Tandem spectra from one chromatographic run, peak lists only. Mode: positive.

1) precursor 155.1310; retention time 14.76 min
60.0810 416
95.0084 61
99.0034 97
106.9434 360
108.9590 396
113.0188 999
120.9599 56
122.9749 99
123.0036 100
124.9543 64
127.0022 35
127.0344 144
136.9535 46
141.0136 560

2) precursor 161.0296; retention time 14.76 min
96.9376 101
97.0038 53
113.0188 142
114.9485 60
115.0145 999
119.0168 44
127.0344 405
129.0301 948
132.9588 55
133.0249 130
146.9736 89
147.0151 74
147.0406 106

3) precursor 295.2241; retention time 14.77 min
60.0809 663
84.9595 99
174.8993 66
192.9094 72
208.8803 61
236.8773 65
248.9008 139
250.8954 60
254.8900 47
266.9102 99
268.9059 64
277.2176 53
281.9119 50
295.2255 999

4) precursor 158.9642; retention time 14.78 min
72.0443 266
90.9766 999
94.9429 65
96.9612 69
102.0900 67
103.0933 42
110.9394 107
112.9554 168
113.0186 341
114.0542 196
127.0346 616
144.9353 61
144.9775 54
145.9648 59

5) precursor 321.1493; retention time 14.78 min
84.9598 41
173.0782 94
229.1108 32
247.1197 108
261.1400 58
265.1310 45
275.1143 41
293.1282 33
321.1504 999

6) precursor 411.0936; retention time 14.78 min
60.0808 6
343.1306 284
344.1364 14
379.2483 78
393.2633 8
411.0932 999

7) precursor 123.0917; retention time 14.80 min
59.9305 38
60.9383 52
76.9332 16
77.9409 46
81.0695 31
90.9483 16
93.9355 62
94.9435 42
95.9512 20
106.9433 338
108.9589 190
109.9671 35
120.9584 37
123.0933 999

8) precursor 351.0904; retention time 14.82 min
90.9766 57
155.0637 26
204.0878 57
218.8693 51
219.8690 23
220.8804 32
258.8630 27
274.9774 33
276.8691 39
282.9052 29
308.8995 29
319.2247 110
322.9157 86
351.0901 999

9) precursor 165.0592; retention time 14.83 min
70.9802 124
84.9596 999
91.9397 152
102.0092 117
102.9702 142
104.9481 599
106.9637 608
119.0188 123
120.0199 761
120.9802 102
121.0162 328
134.0355 122
138.0304 168
152.9690 134

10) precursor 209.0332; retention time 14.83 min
84.9596 999
98.9863 37
100.9582 47
102.9701 144
116.9859 27
120.9808 31
144.9849 72
162.9591 41
162.9955 246
177.0106 60
181.0031 32

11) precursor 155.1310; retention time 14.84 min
60.0809 442
95.0082 58
99.0030 101
106.9434 365
108.9590 379
108.9898 33
113.0188 999
120.9592 44
122.9749 95
123.0036 94
124.9540 51
127.0344 128
136.9543 39
141.0135 562

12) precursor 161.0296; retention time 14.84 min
95.0086 25
96.9375 106
97.0040 53
113.0187 132
114.9489 59
115.0145 999
119.0170 50
127.0345 416
129.0301 982
132.9584 57
133.0249 119
146.9734 79
147.0154 62
147.0410 93

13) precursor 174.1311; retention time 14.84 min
84.9439 33
98.9593 327
114.9640 34
116.9665 28
118.0671 70
131.9820 40
132.0810 118
142.9489 57
159.0154 39
159.1037 31
160.0138 354
160.9606 99
161.0098 169
174.1284 999

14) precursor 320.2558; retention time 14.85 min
80.0584 15
84.9592 22
173.0788 22
219.7522 21
247.1224 28
247.8924 11
261.1367 12
265.1339 18
275.1155 13
320.2559 999

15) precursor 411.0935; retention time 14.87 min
90.9770 6
343.1302 131
379.2584 9
388.2267 17
388.7225 8
396.0732 8
411.0933 999

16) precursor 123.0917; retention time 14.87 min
59.9303 41
60.9381 52
76.9334 18
77.9410 36
81.0700 24
90.9488 18
93.9354 61
94.9435 42
95.9518 28
106.9434 341
108.9591 187
109.9662 24
120.9590 40
123.0933 999

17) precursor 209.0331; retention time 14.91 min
84.9596 999
98.9868 42
100.9583 51
102.9702 135
116.9860 23
120.9810 38
134.9973 20
144.9482 22
144.9847 66
149.0111 23
162.9591 40
162.9955 245
177.0108 64
181.0028 34

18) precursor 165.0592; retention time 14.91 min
70.9802 135
84.9596 999
91.9398 153
102.0093 146
102.9702 142
104.9482 585
106.9637 608
119.0188 128
120.0200 772
120.9804 109
121.0163 362
134.0357 119
138.0303 168
152.9691 137

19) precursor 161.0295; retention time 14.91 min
95.0080 29
96.9375 103
97.0036 52
113.0188 136
114.9490 53
115.0145 999
119.0169 45
127.0345 426
129.0301 960
132.9587 52
133.0248 117
146.9739 80
147.0148 75
147.0406 88

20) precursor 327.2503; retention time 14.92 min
84.9596 13
98.9839 178
174.9916 49
251.0022 9
310.3099 417
313.2148 23
327.2511 999

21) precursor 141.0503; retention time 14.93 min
82.9470 42
95.0087 76
96.9626 48
99.0034 31
113.0187 691
127.0128 33
127.0343 999

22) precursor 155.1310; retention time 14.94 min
60.0810 445
95.0084 65
99.0032 106
106.9435 394
108.9590 392
108.9900 45
113.0188 999
120.9596 56
122.9749 113
123.0035 94
124.9540 66
127.0346 135
136.9541 54
141.0135 565

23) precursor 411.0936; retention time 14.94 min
308.3046 7
343.1306 105
343.2223 6
411.0932 999

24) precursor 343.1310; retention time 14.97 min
56.9651 10
60.0809 10
84.9593 15
240.2312 58
283.1605 10
293.1781 56
297.1800 8
297.8754 11
311.1926 103
315.8845 31
325.2090 10
329.2008 44
329.9012 8
343.1321 999

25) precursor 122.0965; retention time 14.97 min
57.9350 53
59.9302 31
60.9384 46
76.9330 15
77.9408 40
81.0697 16
93.9358 63
94.9436 41
95.9509 25
105.0334 17
106.9433 342
107.9710 71
108.9591 199
122.0963 999

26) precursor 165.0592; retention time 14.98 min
70.9802 137
84.9597 999
91.9398 156
102.0094 151
102.9703 125
104.9482 614
106.9638 622
119.0190 130
120.0200 762
120.9804 97
121.0164 405
134.0354 112
138.0306 157
152.9691 146

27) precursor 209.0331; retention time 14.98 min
84.9597 999
98.9864 32
100.9582 49
102.9701 145
116.9861 27
120.9808 32
134.9934 22
144.9844 73
149.0122 23
162.9593 40
162.9954 236
177.0106 57
181.0022 37

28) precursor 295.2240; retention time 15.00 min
60.0809 999
84.9595 140
174.8999 113
192.9099 109
208.8815 99
226.8947 100
236.8756 111
248.8999 269
250.8961 108
254.8863 98
266.9135 145
268.9034 92
280.9198 97
295.2283 810

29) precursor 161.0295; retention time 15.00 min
95.0084 25
96.9375 89
97.0039 54
113.0187 121
114.9487 48
115.0144 999
119.0169 41
127.0344 409
129.0300 945
132.9585 48
133.0247 126
146.9738 79
147.0147 78
147.0407 87

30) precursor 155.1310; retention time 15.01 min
60.0809 422
95.0082 64
99.0034 100
106.9434 385
108.9591 411
113.0188 999
118.9422 40
120.9592 59
122.9745 91
123.0034 95
124.9537 55
127.0344 132
136.9536 45
141.0135 550

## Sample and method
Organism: Mus musculus
MS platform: Q Exactive HF
Material: pancreatic islets
Title: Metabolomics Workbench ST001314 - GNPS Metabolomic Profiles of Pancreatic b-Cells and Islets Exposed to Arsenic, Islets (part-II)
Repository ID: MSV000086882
